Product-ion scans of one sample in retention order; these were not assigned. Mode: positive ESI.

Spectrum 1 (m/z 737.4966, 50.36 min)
184.0181 60
185.0066 11
481.3375 4
639.5774 100
661.6318 4
678.9277 2
679.5739 26
680.6650 2
693.6142 3
694.5795 5
718.8875 7
719.7305 22
720.6451 6

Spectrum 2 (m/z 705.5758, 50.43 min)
124.9994 3
184.0728 100
185.0764 27
186.0771 11

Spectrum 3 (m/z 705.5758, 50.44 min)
183.9852 100
184.9607 24
185.9667 9
686.6386 6
687.6459 10

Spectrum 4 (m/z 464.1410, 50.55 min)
109.0423 2
126.9422 2
147.0651 7
148.1298 2
149.0446 13
149.0623 4
151.0414 5
163.0845 2
216.0214 2
326.9813 3
341.0164 22
342.0166 14
343.0144 100
359.0286 8
360.0283 6
361.0251 44
431.0853 27
432.5070 2

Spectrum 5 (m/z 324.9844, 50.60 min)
122.9764 5
137.0497 4
139.1490 5
165.0603 9
233.2096 5
239.1269 7
251.2831 6
253.0671 4
261.3153 5
265.0446 25
266.1904 7
267.1365 8
268.1118 5
271.3052 5
281.2219 6
282.3104 11
283.2687 5
289.3069 19
293.2227 5
297.3729 5
306.2324 28
307.2829 100

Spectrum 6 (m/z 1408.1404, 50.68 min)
685.6787 3
686.6829 3
703.7322 82
704.6942 100
705.6793 31
717.7040 3
718.7148 4
886.1923 8
886.8384 43
887.7648 78
888.7456 30

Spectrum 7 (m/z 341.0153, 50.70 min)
73.0387 2
81.0348 3
94.9759 4
97.0528 3
109.1143 4
111.0886 3
123.0803 3
249.2450 2
267.3364 4
285.3414 12
322.2774 3
323.2986 6
324.9826 100
327.0453 3

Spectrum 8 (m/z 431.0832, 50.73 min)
341.0307 16
342.0137 16
343.0031 100
361.0048 9

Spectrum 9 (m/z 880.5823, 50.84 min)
184.0142 3
538.5486 9
556.5298 100
718.5887 16
726.6282 2
793.5120 49
794.5688 12
820.5065 5
821.6132 16
822.7297 3
862.7587 4
866.5477 4

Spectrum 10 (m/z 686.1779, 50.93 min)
124.9995 2
184.0728 100
185.0764 4
207.0312 3
223.0631 28
225.0422 6
264.2679 8
266.9982 7
281.0502 26
285.0089 6
297.0817 3
299.0606 12
341.0168 8
355.0687 52
359.0274 4
371.1002 3
429.0873 8
502.4967 3

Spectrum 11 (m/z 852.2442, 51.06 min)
281.0858 11
341.0634 6
355.1252 40
356.0904 21
357.0985 33
371.1310 15
372.1414 6
373.1319 10
429.1338 9
430.1730 7
431.1762 9
445.1327 12
446.1767 9
447.1685 13
503.1653 9
504.1976 7
505.1812 12
521.2082 5
579.1761 9
815.2578 5
816.4822 31
817.2826 100

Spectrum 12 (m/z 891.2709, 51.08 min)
347.3145 5
470.4828 6
533.8733 6
607.4380 6
634.2289 7
726.5873 9
727.7310 7
728.5670 100
729.6016 53
749.0847 8
791.6517 7
803.6104 58
804.6802 27
805.6130 13
806.6276 6
808.7211 6
830.7825 12
831.6034 24
832.7870 8
847.6125 6
872.8815 17
873.7451 27

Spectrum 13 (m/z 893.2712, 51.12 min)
286.9906 51
609.1879 28
633.7147 28
707.6719 35
726.6049 49
728.7562 66
729.6337 100
730.8473 24
738.7576 24
772.6199 53
788.6084 23
805.5497 41
808.6716 47
810.3749 26
811.6516 43
833.9360 68
834.7806 27
835.5886 29
849.2956 25
850.6999 27
874.8123 89
875.7760 84

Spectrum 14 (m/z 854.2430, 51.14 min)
281.0655 4
355.0634 14
356.1304 18
357.0546 27
358.0633 8
359.0633 7
371.1006 4
373.0867 11
431.1135 8
447.1255 12
448.1563 5
449.2092 5
505.2230 6
506.1346 5
507.1268 6
523.2963 4
579.2078 4
580.1781 7
581.2186 5
803.2756 4
817.7429 10
819.1153 100

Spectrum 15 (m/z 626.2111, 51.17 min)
147.0655 2
149.0444 4
207.0320 4
223.0630 34
225.0423 7
266.9983 18
281.0500 34
285.0087 15
297.0813 4
299.0604 15
341.0167 23
355.0686 100
359.0269 11
371.1000 7
429.0861 7

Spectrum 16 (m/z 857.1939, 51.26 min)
184.0643 16
769.6129 100
770.6436 43

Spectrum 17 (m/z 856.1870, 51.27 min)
357.1342 22
358.0994 19
359.1134 15
769.6279 100
820.4692 28
821.2377 77

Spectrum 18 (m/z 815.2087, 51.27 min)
146.9814 10
148.9073 3
153.0351 3
184.0727 100
185.0764 5
251.9645 2
323.3068 3
452.4638 2
498.9346 2
532.8960 3
545.4572 3
547.4608 8
582.7751 2
671.4570 9
717.4701 17
730.5191 9

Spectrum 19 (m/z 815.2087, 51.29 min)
183.9874 32
355.1705 5
558.3509 3
604.5699 14
628.6386 19
629.5768 19
630.5996 83
631.8643 3
661.7040 4
672.8667 3
674.6244 34
717.4118 56
728.6111 12
729.5944 21
730.5988 100
754.6740 3
755.6552 14
756.6595 5
757.5209 3
796.7611 3
797.7579 18
798.9445 4

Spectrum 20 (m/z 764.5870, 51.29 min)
91.0538 2
95.0850 4
105.0692 2
109.1009 3
119.0852 3
121.1008 3
124.9993 3
133.1008 3
184.0728 100
185.0767 3
203.1783 4
337.2725 17
579.5254 3
623.5009 20
666.4574 10

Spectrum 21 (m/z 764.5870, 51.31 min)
183.9964 6
577.6019 3
578.6571 4
579.6327 19
623.5938 100
666.5794 6
705.9816 3
706.6499 24

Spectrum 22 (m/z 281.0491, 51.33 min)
123.1301 3
137.1188 2
142.1540 2
156.1346 2
165.1152 3
170.1415 4
179.1468 5
180.2165 2
184.2310 4
189.2104 2
221.2524 4
224.2563 2
245.2435 32
246.2761 18
262.3160 2
263.2622 100
264.2350 48

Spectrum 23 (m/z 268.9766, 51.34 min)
95.0453 3
109.1291 4
123.0840 6
127.1347 4
137.1586 7
141.1126 3
151.1531 3
155.1372 4
156.1563 4
163.1382 3
165.1715 4
181.2164 4
185.1149 5
187.0306 20
198.1180 4
209.2119 6
212.2423 5
227.1959 8
233.2318 47
250.2814 5
251.2107 100
252.2185 22

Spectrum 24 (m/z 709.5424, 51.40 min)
124.9996 2
184.0728 100
185.0765 38
186.0772 31
187.0804 4

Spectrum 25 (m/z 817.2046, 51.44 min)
183.9641 20
479.4017 4
523.4935 10
533.2866 4
630.6365 7
631.8004 3
632.7846 9
633.6403 16
634.5297 13
706.6195 6
719.6040 9
728.5911 5
729.6823 7
732.4287 4
756.8038 10
757.5066 100
758.5228 87
759.8096 3
774.7793 5
798.6902 19
799.6736 33
800.7163 13

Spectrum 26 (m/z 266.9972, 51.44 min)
169.0854 3
223.9776 30
224.9782 100
250.9682 3
267.0007 62

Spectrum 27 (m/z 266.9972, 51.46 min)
95.0550 10
97.1038 5
109.0529 7
113.1118 6
123.0757 19
135.1021 5
137.0746 12
163.0318 7
169.1157 27
179.1215 6
193.1743 9
206.1751 5
207.1698 17
209.2026 9
211.1732 8
221.1896 8
225.1272 15
231.1818 12
239.1346 8
248.1399 51
249.1333 100
250.2448 5

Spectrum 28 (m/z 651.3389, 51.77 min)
181.1685 3
277.2644 13
295.2766 100
322.0215 52
341.3171 5
595.4313 2
632.6215 7
633.7400 29
634.3815 83

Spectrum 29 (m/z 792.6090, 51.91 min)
124.9994 4
146.9813 27
184.0727 100
185.0763 6
186.0776 2
465.2370 2
587.5013 11
609.4820 19
733.4773 3

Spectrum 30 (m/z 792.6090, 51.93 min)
184.0110 8
605.6822 3
607.6978 10
609.6537 10
651.6752 5
732.9978 7
733.6597 62
734.6805 100
754.6392 7
755.7104 3
774.7454 5

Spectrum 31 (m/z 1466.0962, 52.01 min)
732.6880 60
733.6539 100
734.6287 56
746.6620 8
747.6622 15
748.6416 9
915.7441 2
916.7063 6
917.7372 4
1407.0935 6

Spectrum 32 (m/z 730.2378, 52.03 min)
124.9991 2
146.9814 65
147.9847 6
184.0727 100
523.4702 4
524.4736 22
525.4770 8
545.4542 3
546.4556 21
547.4553 6
670.4425 4

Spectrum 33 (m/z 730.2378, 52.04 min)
184.0140 30
281.0046 4
297.1321 4
341.0777 3
355.0812 23
371.0898 16
429.0984 100
445.1378 32
519.1088 5
546.5386 9
547.6001 3
651.0859 9
665.2610 3
667.1216 71
669.5025 11
670.5240 80
671.5184 23
695.1095 5
711.6577 4
712.6510 4

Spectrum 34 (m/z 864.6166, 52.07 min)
522.6728 9
540.6160 100
653.6403 7
679.7452 6
702.5779 11
754.6924 2
763.6743 3
782.7673 3
806.7842 16
846.7079 4

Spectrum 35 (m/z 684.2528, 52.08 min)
147.0650 4
149.0444 6
207.0315 2
221.0838 14
223.0629 12
225.0421 2
239.0952 2
264.2685 7
265.2711 6
266.9984 16
281.0504 23
285.0087 17
297.0814 2
299.0604 10
341.0169 19
355.0686 100
359.0273 9
371.0997 3
400.9817 5
415.0358 4
429.0881 5

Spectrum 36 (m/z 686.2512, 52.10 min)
120.9657 9
149.0443 10
164.0086 8
184.0719 16
221.0832 18
223.0639 25
225.0435 12
266.9983 13
268.9989 8
281.0500 30
282.0531 10
283.0469 17
285.0100 14
287.0064 10
299.0615 10
343.0149 18
355.0685 100
356.0695 43
357.0667 94
361.0257 8
523.4750 10
545.4534 9

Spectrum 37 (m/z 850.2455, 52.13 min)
221.9021 5
266.9243 3
280.9783 10
341.0275 5
355.0616 46
371.1266 10
429.0684 16
445.1323 18
503.1067 16
519.1750 9
577.1299 12
593.1537 4
650.7404 10
651.5927 100
748.5657 9
749.5976 8
752.7199 4
763.5295 3
791.5560 4
813.3246 4
815.0527 60
832.7147 4

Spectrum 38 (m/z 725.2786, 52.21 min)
146.9813 16
262.2520 5
502.4978 3
520.5070 2
522.5231 8
523.5243 3
542.4883 100
666.4812 36

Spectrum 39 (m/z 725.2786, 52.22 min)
364.3119 4
365.3130 3
542.5800 4
544.5263 3
562.6915 2
627.5843 2
665.4457 7
666.5139 100
667.6104 2
695.2609 10
696.3600 3
707.5957 4

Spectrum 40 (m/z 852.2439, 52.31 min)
281.0753 3
355.0415 15
356.0960 7
357.1651 12
371.1748 5
373.2048 4
429.1870 4
431.1674 4
445.1724 4
447.1558 6
503.1725 4
505.1315 5
521.2101 5
652.5493 5
653.6202 100
728.5237 4
754.6471 6
791.6274 3
792.6620 11
793.6441 10
815.8164 8
817.1780 40

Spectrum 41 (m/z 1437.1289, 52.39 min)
704.8515 3
705.6971 65
719.7740 4
732.6351 100
733.6025 2
746.6300 10
915.6538 100
916.6866 3

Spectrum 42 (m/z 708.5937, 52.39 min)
124.9996 6
127.0033 2
184.0727 100
185.0764 31
186.0771 25
187.0805 2

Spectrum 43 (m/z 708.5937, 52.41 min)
183.9578 100
184.9591 38
185.9571 24
186.9521 3
690.6320 6

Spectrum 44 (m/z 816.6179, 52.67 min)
183.9472 35
605.6957 4
628.8058 3
629.5975 17
630.5975 17
631.6027 100
633.4725 5
675.5938 3
718.4570 18
757.3669 45
758.5607 31
798.7780 12
799.6561 18

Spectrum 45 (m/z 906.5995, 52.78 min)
308.0384 5
355.0904 8
429.2346 16
478.4548 11
526.4406 39
527.4661 5
529.5876 4
605.6445 6
629.7142 12
649.4881 5
650.4624 24
658.2131 5
707.7578 7
807.9178 5
821.3920 6
846.6285 100
847.6561 28
848.6474 14
871.0197 5
887.9758 7
888.7559 18
889.8403 13

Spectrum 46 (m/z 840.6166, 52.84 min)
629.5131 3
641.6431 2
653.6564 8
654.5991 14
655.5930 100
742.5966 2
755.6530 3
781.9944 5
782.6187 64
805.1129 3
822.7393 5

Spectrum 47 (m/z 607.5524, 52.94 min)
135.0018 10
137.0849 6
149.1018 9
151.1215 10
152.1785 5
163.1902 5
165.1795 7
247.2448 21
248.2650 20
249.2496 9
250.2677 7
265.2464 90
266.2707 100
267.2753 53
268.2635 36
269.2802 7
321.3141 18
322.3382 26
323.3297 10
532.6486 24
533.5790 11
550.8098 7

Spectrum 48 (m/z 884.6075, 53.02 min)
184.1271 10
476.3876 7
478.4515 8
502.5445 26
503.4956 7
504.4681 12
602.3984 8
605.6495 13
607.6463 5
628.2532 33
629.3911 8
630.4235 7
685.7527 10
690.7440 11
699.7525 10
758.7213 7
782.6771 9
824.5596 100
825.6340 27
826.6848 8
866.7296 24
867.8174 9

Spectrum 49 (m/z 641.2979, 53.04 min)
249.1965 4
267.2086 70
339.9811 28
621.9631 3
622.7292 3
624.1870 100

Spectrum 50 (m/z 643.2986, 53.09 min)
251.1974 2
267.2203 40
268.2500 16
269.3034 13
339.9724 6
341.0830 7
341.9750 16
359.3263 3
624.4323 6
626.1614 100

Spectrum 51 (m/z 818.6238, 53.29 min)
183.9480 44
503.5480 5
606.6079 5
607.6967 17
619.7458 5
632.7644 4
633.6153 100
635.5372 9
636.5828 4
649.5411 12
677.6295 9
720.6149 5
758.5628 13
759.5474 72
760.6075 22
762.5218 4
775.3489 4
780.6632 10
781.6633 5
782.5840 5
800.6207 19
801.5356 9

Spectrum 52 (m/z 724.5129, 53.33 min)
184.0351 3
267.2444 3
359.2711 21
360.2757 31
361.2789 19
364.2832 82
365.2754 100
366.2534 44
599.5754 3
705.5989 13
706.5881 27

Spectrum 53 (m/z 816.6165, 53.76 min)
184.0536 19
462.4199 3
605.6370 100
617.7382 8
629.7273 9
630.6663 10
631.6587 91
662.7257 2
675.6390 55
718.6252 17
756.7500 6
757.6300 35
758.7283 11
760.7238 4
773.5981 3
798.2440 3
798.9076 13
799.7584 13

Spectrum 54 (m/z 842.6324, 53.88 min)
183.9964 45
516.5288 2
560.3771 3
631.7071 5
655.7354 18
656.8057 14
657.7180 100
659.7400 6
700.4320 3
741.5581 4
742.6996 3
744.9207 3
750.7599 2
755.6884 3
760.7343 8
783.0033 14
783.7997 40
784.7438 33
806.6895 3
824.2076 2
824.8398 12
825.7686 6

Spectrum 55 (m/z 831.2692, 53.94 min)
183.9886 21
355.2049 3
647.7250 5
648.5565 12
649.6682 9
745.6114 9
771.0162 2
771.6851 10
772.5718 100
773.6461 49
814.6873 2

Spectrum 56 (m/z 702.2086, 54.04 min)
184.0892 12
339.4186 4
364.3414 15
390.4159 3
540.5673 100
541.4508 2
563.1013 2
595.0057 8
603.6056 4
604.7263 2
642.9232 3
667.0827 7
683.6288 7
684.7482 9
685.6403 8

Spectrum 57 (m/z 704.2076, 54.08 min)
184.0347 100
184.9955 6
549.6490 3
563.6083 32
597.2466 3
685.6943 8
686.7430 11

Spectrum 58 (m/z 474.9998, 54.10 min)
85.0918 6
99.1038 6
141.0922 13
148.9741 18
155.1154 9
169.1002 7
289.2478 17
303.2651 18
307.2809 7
317.2097 16
321.2697 9
335.1995 10
415.4399 6
417.3772 10
418.2969 24
419.3561 41
424.4428 5
439.4238 8
456.3949 20
457.4361 100
458.8396 92
460.0206 20

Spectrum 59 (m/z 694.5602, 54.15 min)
124.9992 2
184.0726 100
185.0763 27
186.0771 11

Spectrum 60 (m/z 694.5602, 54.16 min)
184.0479 100
185.0135 28
186.0119 10

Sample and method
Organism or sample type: Homo sapiens
Instrument: LTQ Orbitrap Velos
Study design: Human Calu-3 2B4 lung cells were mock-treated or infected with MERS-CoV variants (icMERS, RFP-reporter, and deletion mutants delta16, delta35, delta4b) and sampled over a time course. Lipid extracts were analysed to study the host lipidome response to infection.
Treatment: MERS-CoV delta4b mutant infection
Material: Calu-3 2B4 cells
Time: 7 hours
Method: lipidomics, positive mode
Data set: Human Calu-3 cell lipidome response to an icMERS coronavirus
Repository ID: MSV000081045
